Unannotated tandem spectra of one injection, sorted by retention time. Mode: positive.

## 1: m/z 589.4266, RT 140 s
<pre>
> 59.0638/31
> 311.2553/13
> 371.2281/13
> 372.2293/16
> 541.4474/2
> 562.3268/2
> 568.4491/5
> 585.3829/2
> 585.4748/100
> 589.4247/98
</pre>

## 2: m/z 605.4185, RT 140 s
<pre>
> 311.2568/6
> 585.4765/15
> 589.3242/80
> 589.4247/100
</pre>

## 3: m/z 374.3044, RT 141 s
<pre>
> 121.1005/4
> 149.0231/100
> 149.0957/4
> 167.0355/4
> 185.1540/5
> 189.1287/9
> 205.0900/7
> 211.2126/3
> 219.0615/3
> 221.1156/6
> 279.1565/18
> 289.2404/3
> 289.2538/26
> 289.2754/5
> 294.1940/3
> 294.2104/3
> 311.2073/7
> 311.2562/76
> 339.2622/3
> 339.3313/4
> 357.2943/5
> 374.3092/26
</pre>

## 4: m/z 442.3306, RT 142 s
<pre>
> 59.0523/6
> 59.0667/8
> 119.0889/12
> 135.0797/27
> 149.0257/17
> 175.1334/8
> 191.0775/7
> 233.1765/7
> 281.1361/13
> 281.1539/7
> 289.2629/17
> 311.2535/52
> 311.2995/10
> 374.2997/13
> 374.3201/12
> 389.3279/10
> 397.3362/9
> 415.2148/100
> 415.2668/8
> 425.3219/20
> 432.2244/15
> 432.3228/10
</pre>

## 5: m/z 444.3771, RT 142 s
<pre>
> 59.0633/35
> 135.0831/7
> 149.0266/19
> 173.1281/9
> 191.1799/8
> 277.1867/9
> 279.1689/11
> 281.1387/12
> 289.2603/21
> 311.2562/50
> 311.2972/8
> 327.2931/12
> 374.2316/7
> 374.3040/22
> 415.2075/100
> 425.3087/32
> 425.3259/7
> 425.3733/8
> 432.2650/18
> 442.2983/16
> 442.3384/50
> 442.3825/18
</pre>

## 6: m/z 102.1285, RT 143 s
<pre>
> 57.0706/2
> 58.0682/3
> 60.0476/100
> 60.0832/32
> 102.1292/72
</pre>

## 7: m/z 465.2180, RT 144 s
<pre>
> 119.0879/3
> 199.1183/3
> 220.1263/9
> 222.1419/3
> 223.1482/3
> 235.1491/22
> 237.1641/5
> 279.0930/2
> 301.1412/9
> 325.3120/2
> 331.1469/19
> 337.2175/4
> 337.2863/3
> 341.2905/2
> 342.3735/100
> 366.2653/11
> 411.1750/23
> 411.3076/3
</pre>

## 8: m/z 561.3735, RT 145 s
<pre>
> 59.0637/6
> 119.0869/3
> 133.0646/2
> 235.1527/2
> 243.0999/1
> 263.1279/4
> 283.1754/20
> 307.1197/2
> 397.2004/5
> 411.1779/4
> 479.3966/10
> 496.4186/60
> 531.2712/53
> 531.3820/2
> 561.3735/100
</pre>

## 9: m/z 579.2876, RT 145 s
<pre>
> 283.1739/4
> 301.1410/89
> 411.1799/2
> 479.3972/4
> 496.4222/23
> 531.2737/20
> 561.2833/22
> 561.3748/100
> 579.2831/25
</pre>

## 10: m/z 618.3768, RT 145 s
<pre>
> 88.1136/12
> 301.1415/100
> 496.4194/13
> 531.2755/13
> 561.2835/12
> 561.3784/57
> 579.2785/26
> 579.3351/4
> 579.3602/3
> 579.3969/2
> 618.3796/38
</pre>

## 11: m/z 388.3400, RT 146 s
<pre>
> 57.0738/3
> 59.0653/4
> 71.0869/2
> 119.0825/4
> 129.0551/9
> 133.0890/5
> 145.1031/3
> 147.0661/9
> 157.1020/3
> 171.1148/2
> 177.1157/2
> 201.1366/3
> 301.1414/38
> 328.2302/5
> 353.3028/5
> 365.3450/4
> 371.3134/22
> 371.3360/5
> 383.2047/12
> 383.2386/4
> 383.2766/20
> 383.3302/100
</pre>

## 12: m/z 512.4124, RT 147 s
<pre>
> 133.0869/4
> 195.0018/2
> 310.3098/4
> 327.2014/12
> 341.3062/63
> 378.0936/3
> 421.2674/3
> 435.3613/4
> 443.2534/12
> 452.4060/4
> 461.2640/69
> 464.3131/22
> 469.3523/3
> 482.3242/87
> 495.3941/3
> 504.2426/3
> 504.3067/100
> 504.3810/11
> 512.4153/24
</pre>

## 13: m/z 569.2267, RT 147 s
<pre>
> 177.1153/2
> 184.0706/2
> 301.1418/2
> 310.3156/3
> 327.2023/12
> 341.3058/33
> 378.0811/2
> 443.2533/6
> 461.2622/31
> 464.3055/7
> 469.3686/2
> 482.3222/41
> 495.3864/6
> 504.3074/60
> 504.3821/7
> 504.4198/4
> 512.2444/5
> 512.3022/5
> 512.3304/4
> 512.3605/14
> 512.4141/23
> 569.2301/100
</pre>

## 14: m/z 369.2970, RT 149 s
<pre>
> 59.0625/10
> 119.0871/5
> 153.0669/6
> 163.0760/14
> 174.9850/5
> 174.9981/6
> 233.0334/16
> 256.1491/5
> 256.2022/11
> 256.2626/100
> 309.2078/21
> 310.2286/8
> 326.9958/8
> 327.0862/43
> 327.2234/93
> 327.3102/14
> 357.1599/13
> 357.2174/10
> 357.2360/5
> 357.2938/37
> 357.3116/20
> 369.3004/12
</pre>

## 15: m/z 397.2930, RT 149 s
<pre>
> 119.0874/19
> 133.0638/4
> 135.0802/3
> 256.2636/13
> 263.1286/2
> 327.0701/2
> 327.0860/4
> 327.2225/9
> 327.2438/2
> 355.2739/2
> 357.3018/4
> 369.1341/2
> 369.1799/2
> 369.2385/3
> 369.2669/2
> 369.3061/3
> 369.3529/3
> 371.1943/2
> 371.2093/2
> 371.2388/5
> 371.2768/2
> 397.2915/100
</pre>

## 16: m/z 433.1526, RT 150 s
<pre>
> 119.0860/5
> 120.0885/4
> 135.0803/3
> 136.0864/2
> 147.1174/2
> 256.2674/4
> 327.0887/2
> 327.2207/3
> 371.1918/3
> 391.3625/3
> 397.2000/4
> 397.2521/3
> 397.2923/55
> 409.2965/3
> 413.2667/12
> 413.3240/100
> 416.2145/3
> 426.2238/4
> 426.2993/10
> 426.3445/3
> 433.1570/22
</pre>

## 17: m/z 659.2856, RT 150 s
<pre>
> 337.0232/3
> 393.0853/4
> 469.1169/2
> 525.1786/12
> 581.2411/28
> 637.3038/14
> 657.1864/1
> 659.2844/100
</pre>

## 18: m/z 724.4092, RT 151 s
<pre>
> 88.1139/20
> 659.2878/9
> 695.3573/63
> 724.4069/100
</pre>

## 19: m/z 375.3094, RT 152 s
<pre>
> 83.0522/3
> 137.0867/3
> 149.0241/36
> 151.0292/4
> 205.0955/5
> 207.0902/3
> 279.1618/2
> 283.2560/2
> 299.2545/2
> 301.1429/100
> 313.1348/3
> 313.1567/5
> 313.2391/3
> 313.2670/3
> 313.2833/4
> 357.3000/37
> 375.3078/12
</pre>

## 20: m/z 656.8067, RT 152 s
<pre>
> 457.3503/100
> 525.1769/3
> 527.1879/2
> 581.2421/12
> 582.2478/2
> 583.2475/10
> 584.2514/3
> 637.3043/42
> 638.3042/3
> 639.3099/29
> 640.3135/13
> 654.3297/7
</pre>

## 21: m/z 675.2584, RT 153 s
<pre>
> 337.0230/1
> 393.0840/1
> 457.3506/18
> 525.1847/3
> 526.1912/1
> 527.1853/2
> 581.2406/13
> 582.2465/2
> 583.2466/9
> 584.2511/3
> 637.3052/26
> 638.3077/2
> 639.3131/16
> 640.3140/6
> 654.3307/3
> 656.3344/2
> 659.2865/38
> 660.2891/3
> 675.2605/100
</pre>

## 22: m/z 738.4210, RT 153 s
<pre>
> 102.0927/2
> 102.1294/19
> 457.3508/7
> 581.2398/11
> 583.2448/3
> 637.3041/32
> 639.3118/6
> 640.3178/3
> 659.2861/22
> 675.2615/100
> 738.4203/79
</pre>

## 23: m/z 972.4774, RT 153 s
<pre>
> 581.2431/12
> 582.2448/2
> 637.3038/100
> 638.3103/21
> 654.3311/41
> 655.3364/7
> 675.2635/6
> 738.4211/8
> 972.4772/15
</pre>

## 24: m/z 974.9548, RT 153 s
<pre>
> 581.2442/16
> 582.2451/3
> 637.3048/100
> 638.3101/20
> 639.3076/2
> 654.3318/15
> 655.3353/3
> 659.2862/29
> 660.2905/5
> 972.4772/11
> 972.9793/6
> 974.9536/8
</pre>

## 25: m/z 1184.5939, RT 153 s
<pre>
> 119.0867/2
> 397.2017/5
> 411.1803/2
> 531.2728/100
> 548.3016/20
> 581.2451/3
> 637.3063/15
> 638.3028/3
> 654.3249/3
> 659.2867/12
> 660.2869/2
> 972.4811/6
> 972.9810/3
> 974.9565/6
> 975.4579/4
> 1184.5980/59
</pre>

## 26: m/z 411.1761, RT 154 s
<pre>
> 133.0659/4
> 133.0871/8
> 151.0966/4
> 177.1123/6
> 195.1234/100
> 285.2195/4
> 391.3423/68
> 408.3716/41
> 411.1768/14
</pre>

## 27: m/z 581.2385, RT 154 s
<pre>
> 119.0863/12
> 133.0647/5
> 263.1273/7
> 307.1181/2
> 337.0231/4
> 393.0875/3
> 397.2029/7
> 411.1768/6
> 525.1778/10
> 531.2759/100
> 581.2427/61
</pre>

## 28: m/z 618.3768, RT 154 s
<pre>
> 88.1133/16
> 263.1314/4
> 337.0242/11
> 393.0875/7
> 397.2054/4
> 411.1790/4
> 469.1201/4
> 525.1808/22
> 531.2724/85
> 581.2448/100
> 618.3748/32
</pre>

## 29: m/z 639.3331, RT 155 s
<pre>
> 337.0244/8
> 338.0282/3
> 339.0305/3
> 393.0851/5
> 394.0919/4
> 395.0913/4
> 397.2048/2
> 469.1229/4
> 471.1221/3
> 525.1817/11
> 526.1821/13
> 527.1885/22
> 531.2750/41
> 581.2438/56
> 582.2471/22
> 583.2502/100
> 618.3794/28
> 622.3106/12
</pre>

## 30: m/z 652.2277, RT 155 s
<pre>
> 337.0267/3
> 338.0291/3
> 339.0261/2
> 393.0892/2
> 394.0907/3
> 395.0936/3
> 525.1823/3
> 526.1821/7
> 527.1854/13
> 531.2779/8
> 581.2468/12
> 582.2469/11
> 583.2507/50
> 618.3823/5
> 622.3145/5
> 635.2936/6
> 639.3120/100
</pre>

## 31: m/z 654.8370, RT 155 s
<pre>
> 337.0251/4
> 393.0884/4
> 469.1195/2
> 525.1823/13
> 526.1855/7
> 581.2438/46
> 582.2483/32
> 583.2528/4
> 635.2830/2
> 637.3068/97
> 638.3104/100
> 639.3176/8
</pre>

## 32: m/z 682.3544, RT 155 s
<pre>
> 337.0255/15
> 338.0273/3
> 393.0878/15
> 394.0927/4
> 469.1224/8
> 470.1201/4
> 525.1812/36
> 526.1819/25
> 581.2436/89
> 582.2478/84
> 637.3073/80
> 638.3097/100
> 654.3390/4
> 655.3368/6
> 682.3601/35
</pre>

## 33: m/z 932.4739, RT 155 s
<pre>
> 279.1579/2
> 525.1802/5
> 526.1829/2
> 581.2426/20
> 582.2470/10
> 637.3053/100
> 638.3092/13
> 654.3325/46
> 682.3638/11
> 932.4825/11
</pre>

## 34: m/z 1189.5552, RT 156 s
<pre>
> 553.2566/100
> 581.2422/9
> 637.3073/61
> 654.3334/22
> 932.4913/5
> 1189.5598/82
</pre>

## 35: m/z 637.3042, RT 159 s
<pre>
> 337.0241/10
> 393.0865/12
> 469.1168/8
> 525.1785/34
> 581.2401/85
> 635.2728/2
> 637.3023/100
</pre>

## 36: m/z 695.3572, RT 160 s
<pre>
> 59.0641/10
> 580.5354/1
> 637.3037/1
> 659.2857/19
> 693.1406/1
> 695.3552/100
</pre>

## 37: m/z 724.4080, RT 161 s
<pre>
> 88.1141/16
> 695.3576/29
> 722.1048/1
> 724.4079/100
</pre>

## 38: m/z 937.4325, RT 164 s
<pre>
> 301.1418/36
> 659.2863/91
> 937.4371/100
</pre>

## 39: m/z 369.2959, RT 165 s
<pre>
> 59.0651/2
> 301.1450/1
> 303.1440/5
> 309.2076/2
> 324.3251/2
> 327.2247/11
> 345.2322/4
> 353.1754/2
> 353.2018/1
> 353.2669/66
> 353.3387/8
> 369.2953/100
</pre>

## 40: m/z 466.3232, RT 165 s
<pre>
> 155.0106/1
> 294.3156/31
> 303.1480/1
> 309.2060/1
> 312.3270/12
> 327.2230/4
> 345.2298/2
> 352.2427/1
> 353.2686/14
> 353.3408/2
> 369.2325/1
> 369.2552/1
> 369.2979/34
> 369.3802/1
> 392.2931/3
> 423.2876/1
> 448.3181/10
> 449.3820/3
> 466.3288/100
</pre>

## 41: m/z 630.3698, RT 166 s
<pre>
> 184.0742/13
> 466.3276/6
> 520.3750/8
> 531.2740/6
> 538.3868/100
</pre>

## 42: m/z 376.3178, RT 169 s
<pre>
> 212.2374/3
> 298.2757/16
> 341.0958/5
> 341.3055/9
> 358.2951/100
> 358.3674/16
> 359.3174/5
> 376.3212/17
</pre>

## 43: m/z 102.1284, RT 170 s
<pre>
> 58.0686/2
> 60.0478/76
> 60.0842/28
> 102.1293/100
</pre>

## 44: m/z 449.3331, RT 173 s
<pre>
> 59.0639/70
> 149.0244/100
> 152.0377/4
> 171.1559/4
> 209.0828/2
> 211.2064/4
> 247.2363/3
> 265.2436/6
> 283.1260/3
> 283.1673/9
> 283.2188/12
> 283.2647/22
> 283.2955/2
> 366.2553/2
> 449.3364/36
</pre>

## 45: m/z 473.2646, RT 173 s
<pre>
> 59.0639/76
> 88.1144/9
> 139.0862/3
> 145.1005/2
> 149.0233/25
> 171.1532/3
> 211.2069/6
> 241.1206/2
> 283.0853/2
> 283.1268/9
> 283.1924/5
> 283.2213/3
> 283.2613/16
> 283.2762/7
> 366.2013/7
> 449.1319/4
> 449.2366/6
> 449.2632/5
> 449.2988/8
> 449.3383/78
> 449.3950/9
> 473.2643/100
</pre>

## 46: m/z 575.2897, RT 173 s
<pre>
> 149.0247/2
> 159.0813/12
> 175.0176/3
> 231.0812/4
> 253.1211/2
> 279.1587/3
> 280.1626/4
> 433.1548/10
> 473.2701/3
> 483.1932/10
> 539.2556/100
> 556.2797/8
> 556.4415/5
</pre>

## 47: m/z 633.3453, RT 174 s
<pre>
> 59.0632/5
> 102.1293/4
> 149.0248/4
> 205.0849/4
> 206.0885/2
> 231.0780/3
> 279.1605/7
> 280.1632/8
> 335.1792/3
> 377.0914/6
> 433.1542/24
> 473.2712/4
> 483.1937/9
> 491.2068/3
> 539.2553/100
> 556.2761/11
> 556.4432/6
> 575.2903/4
> 575.3157/4
> 575.3502/6
> 575.3971/2
> 575.4252/3
</pre>

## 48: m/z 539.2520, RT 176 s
<pre>
> 107.0525/3
> 131.0529/4
> 131.0863/10
> 133.0641/4
> 144.0582/4
> 159.0818/60
> 175.0181/9
> 231.0789/8
> 253.1283/5
> 301.1431/36
> 317.1158/3
> 337.2060/8
> 359.1968/3
> 359.3785/8
> 366.2688/20
> 413.2676/52
> 413.3284/8
> 478.2731/7
> 478.3681/5
> 478.4091/6
> 483.1870/14
> 539.2571/100
</pre>

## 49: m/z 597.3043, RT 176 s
<pre>
> 59.0642/36
> 131.0862/4
> 159.0815/38
> 175.0161/7
> 231.0800/7
> 253.1170/6
> 279.0923/5
> 301.1429/14
> 359.2029/7
> 366.2682/7
> 413.2616/28
> 413.3124/8
> 413.3350/6
> 455.1359/9
> 478.3117/4
> 478.3277/4
> 483.1563/4
> 483.1885/8
> 483.2109/5
> 539.2565/87
> 539.4239/4
> 597.3069/100
</pre>

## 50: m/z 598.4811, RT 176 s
<pre>
> 59.0635/21
> 159.0809/18
> 175.0130/12
> 231.0753/4
> 253.1195/4
> 279.0939/6
> 301.1414/21
> 337.1277/4
> 359.2904/5
> 366.2392/10
> 366.2642/12
> 413.2650/39
> 413.3163/13
> 455.1451/23
> 478.3880/8
> 479.3257/6
> 483.1938/17
> 537.2883/10
> 539.2556/100
> 539.3027/9
> 539.3799/8
> 598.4785/7
</pre>

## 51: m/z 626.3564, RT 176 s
<pre>
> 88.1138/20
> 159.0803/4
> 231.0757/3
> 301.1394/6
> 366.2627/6
> 413.2693/16
> 413.3171/5
> 455.1361/7
> 478.3868/3
> 483.1881/3
> 539.2571/42
> 539.2972/3
> 539.3976/7
> 581.4427/3
> 597.3093/82
> 597.4166/2
> 597.5075/3
> 598.3145/39
> 598.4177/3
> 598.4819/5
> 598.5115/4
> 626.3627/100
</pre>

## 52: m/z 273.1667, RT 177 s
<pre>
> 59.0651/100
> 119.0846/25
> 133.1023/52
> 135.1225/53
> 163.1450/29
</pre>

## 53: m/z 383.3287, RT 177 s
<pre>
> 273.1708/13
> 284.1736/3
> 284.2380/2
> 284.2923/100
> 301.1404/15
> 383.3295/46
</pre>

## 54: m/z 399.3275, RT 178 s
<pre>
> 59.0622/4
> 175.0141/4
> 199.0688/4
> 273.1664/15
> 284.2294/2
> 284.2945/100
> 299.1612/6
> 301.1399/28
> 317.1172/2
> 338.9734/4
> 365.3199/5
> 381.3298/3
> 383.2054/3
> 383.2496/3
> 383.3315/95
</pre>

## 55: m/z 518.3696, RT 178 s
<pre>
> 159.0663/100
> 265.2500/6
> 273.1624/4
> 284.2941/29
> 299.1694/5
> 301.1410/12
> 364.3346/3
> 381.3003/79
> 383.2459/5
> 383.3317/36
> 399.2225/4
> 399.2461/18
> 399.3145/19
> 441.3227/23
> 453.3076/14
> 470.2525/7
> 470.3322/27
> 470.3589/6
> 470.3836/10
> 483.3757/4
> 501.3461/14
> 518.3646/46
</pre>

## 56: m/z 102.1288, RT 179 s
<pre>
> 58.0674/4
> 60.0475/89
> 60.0840/49
> 74.0975/2
> 102.1284/100
</pre>

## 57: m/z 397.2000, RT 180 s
<pre>
> 59.0618/8
> 119.0843/85
> 129.0534/8
> 133.0652/19
> 135.0802/6
> 147.0649/7
> 149.0235/61
> 150.0257/100
> 151.0283/93
> 205.0868/11
> 207.0915/29
> 217.1149/6
> 239.1807/12
> 263.1310/6
> 281.1635/28
> 312.3008/21
> 354.3277/14
> 371.2038/26
> 371.2875/9
> 371.3670/16
> 371.3882/15
> 397.2039/43
</pre>

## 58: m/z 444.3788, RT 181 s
<pre>
> 59.0634/100
> 151.0318/16
> 175.1312/10
> 207.0927/11
> 233.1812/14
> 276.2626/11
> 371.1921/16
> 371.2168/12
> 371.2698/16
> 371.3629/18
> 397.1974/32
> 397.2477/11
> 397.3042/23
> 415.1881/11
> 415.2300/30
> 415.3163/12
> 425.1875/12
> 425.3094/46
> 425.3376/14
> 442.3255/39
> 442.3411/14
> 442.3604/17
</pre>

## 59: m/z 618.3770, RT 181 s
<pre>
> 88.1133/15
> 419.1856/4
> 531.2736/22
> 553.2510/69
> 569.2302/19
> 569.3998/6
> 589.3275/100
> 618.3801/14
</pre>

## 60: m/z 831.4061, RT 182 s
<pre>
> 301.1385/6
> 419.1787/2
> 531.2742/21
> 553.2552/85
> 569.2335/19
> 569.3911/7
> 587.4498/3
> 589.3237/100
> 618.3788/19
> 831.4111/10
</pre>

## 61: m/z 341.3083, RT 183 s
<pre>
> 59.0632/84
> 135.1215/10
> 149.1363/12
> 152.0665/7
> 163.1499/12
> 165.0713/17
> 177.1637/8
> 181.1562/9
> 218.1013/7
> 227.1948/8
> 235.1690/27
> 247.2413/34
> 265.2504/48
> 283.1013/8
> 283.1564/7
> 283.2172/8
> 283.2639/100
> 300.1464/9
> 300.2997/13
> 309.2158/9
> 309.3113/7
> 341.3059/15
</pre>

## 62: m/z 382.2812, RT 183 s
<pre>
> 87.0426/21
> 101.0614/12
> 195.1230/42
> 235.1733/33
> 247.2374/39
> 251.0433/23
> 265.2529/37
> 283.2639/51
> 283.2843/17
> 300.2530/32
> 309.2286/13
> 311.2954/75
> 341.1024/25
> 341.3231/14
> 349.3159/15
> 353.3410/19
> 370.2898/17
> 370.3724/100
> 380.2271/13
> 380.2721/17
> 380.3019/26
> 382.2816/83
</pre>

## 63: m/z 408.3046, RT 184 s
<pre>
> 149.0238/100
> 167.0358/13
> 195.1229/6
> 250.1768/2
> 279.1596/8
> 283.2682/2
> 311.2949/3
> 380.2676/2
> 381.3014/9
> 382.2965/4
> 382.3159/2
> 391.2841/21
> 391.3331/6
</pre>

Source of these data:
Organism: Mus musculus
Material: retinal tissue
Method: QTOF positive mode
Sex: female
Genotype: ABCA1/ABCG1 double knockout, macrophage specific (LysM Cre)
Time: 1 year old
Study: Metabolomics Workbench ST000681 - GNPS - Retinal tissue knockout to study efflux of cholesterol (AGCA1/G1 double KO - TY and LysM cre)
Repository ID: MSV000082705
